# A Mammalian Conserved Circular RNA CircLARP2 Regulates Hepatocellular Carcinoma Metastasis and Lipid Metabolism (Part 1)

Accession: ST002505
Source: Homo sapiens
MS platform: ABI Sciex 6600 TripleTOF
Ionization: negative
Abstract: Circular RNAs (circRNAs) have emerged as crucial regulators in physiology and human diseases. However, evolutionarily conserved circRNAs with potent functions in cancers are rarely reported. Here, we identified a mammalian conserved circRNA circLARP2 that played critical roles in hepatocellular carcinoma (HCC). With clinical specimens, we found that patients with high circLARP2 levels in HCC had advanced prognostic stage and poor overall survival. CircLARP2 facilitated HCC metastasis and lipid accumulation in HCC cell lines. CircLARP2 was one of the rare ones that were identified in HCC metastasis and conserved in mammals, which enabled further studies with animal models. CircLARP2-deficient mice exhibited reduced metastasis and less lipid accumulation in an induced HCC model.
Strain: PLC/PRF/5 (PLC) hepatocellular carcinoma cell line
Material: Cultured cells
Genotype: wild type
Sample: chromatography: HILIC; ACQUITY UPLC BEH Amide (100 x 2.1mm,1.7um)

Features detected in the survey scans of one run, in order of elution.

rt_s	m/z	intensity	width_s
852	735.6315	1.3e5	7
852	220.1470	1.3e5	27
852	700.5323	1.2e5	60
852	678.6073	1.1e5	6
853	914.6470	3.7e5	11
853	938.6007	3.4e5	6
853	1076.6214	2.5e5	10
853	1741.3870	1.7e5	7
853	1055.6409	1.7e5	8
853	879.6747	1.4e5	9
854	1060.6554	3.5e5	11
854	708.6130	1.7e5	9
854	1023.5956	1.7e5	4
854	982.6372	1.5e5	5
854	946.6581	1.5e5	9
854	851.6803	1.4e5	13
854	949.7146	1.0e5	7
855	801.6880	6.9e5	10
855	928.7035	6.4e5	9
855	1100.7468	4.4e5	6
855	732.6356	1.8e5	8
855	808.6050	1.6e5	6
855	1168.7360	1.5e5	4
855	1128.6436	1.3e5	5
855	745.5622	1.0e5	63
856	929.6988	1.3e6	8
856	736.6492	8.1e5	7
856	806.6004	7.7e5	8
856	774.5302	5.6e5	9
856	997.6861	4.7e5	8
856	692.2901	2.2e5	7
856	692.9711	1.7e5	4
856	991.6665	1.1e5	5
856	1059.6548	1.1e5	7
857	685.5945	1.0e6	7
857	898.6944	7.2e5	15
857	698.6328	5.3e5	8
857	1340.2466	3.4e5	5
857	1330.2178	2.2e5	5
857	1065.6734	2.0e5	7
857	1063.6598	1.2e5	22
857	966.6796	1.1e5	7
857	1333.2201	1.0e5	5
858	791.5401	3.6e5	7
858	828.5996	1.4e5	6
858	983.7330	1.4e5	7
858	781.5100	1.2e5	7
858	831.5993	1.2e5	50
859	872.6798	1.3e6	12
859	1249.8571	3.5e5	8
859	995.6718	2.6e5	23
859	1203.8541	1.7e5	6
859	742.5422	1.4e5	72
859	1019.7538	1.2e5	12
859	726.5445	1.2e5	9
860	941.7006	1.3e6	11
860	902.6881	4.6e5	11
860	1071.6580	1.5e5	11
860	894.6240	1.2e5	13
861	1009.6888	5.4e5	10
861	1077.6752	2.5e5	10
861	1145.6641	1.4e5	10
861	230.9565	1.1e5	52
862	960.7470	5.6e5	10
862	1003.6710	1.5e5	10
862	931.6669	1.2e5	8
862	1028.7318	1.2e5	6
862	1139.6458	1.1e5	9
863	986.7595	8.2e5	19
863	660.6325	1.7e5	7
863	678.6077	9.9e4	7
864	1054.7488	1.3e5	12
864	1266.7894	9.7e4	9
865	1276.8181	7.5e5	8
865	1012.7784	4.0e5	12
865	1162.8253	3.5e5	8
865	808.6195	3.3e5	7
865	1344.8054	2.9e5	8
865	1198.8023	2.7e5	8
865	901.7133	2.3e5	15
866	648.6328	1.1e6	7
866	711.6290	8.3e5	7
866	762.6261	6.3e5	7
866	738.6651	2.1e5	15
866	884.7229	1.4e5	7
867	860.6824	6.5e5	5
867	1044.7707	1.4e5	12
869	938.6956	7.9e5	7
869	824.7023	7.6e5	8
869	862.6741	3.3e5	7
869	1006.6832	2.5e5	8
869	887.6948	2.2e5	8
870	622.6170	8.4e5	7
870	736.6113	4.4e5	7
870	916.6642	2.0e5	11
870	662.6140	2.0e5	6
870	950.7265	1.3e5	14
871	812.7020	6.2e5	6
871	926.6954	6.1e5	6
871	942.6806	3.7e5	9
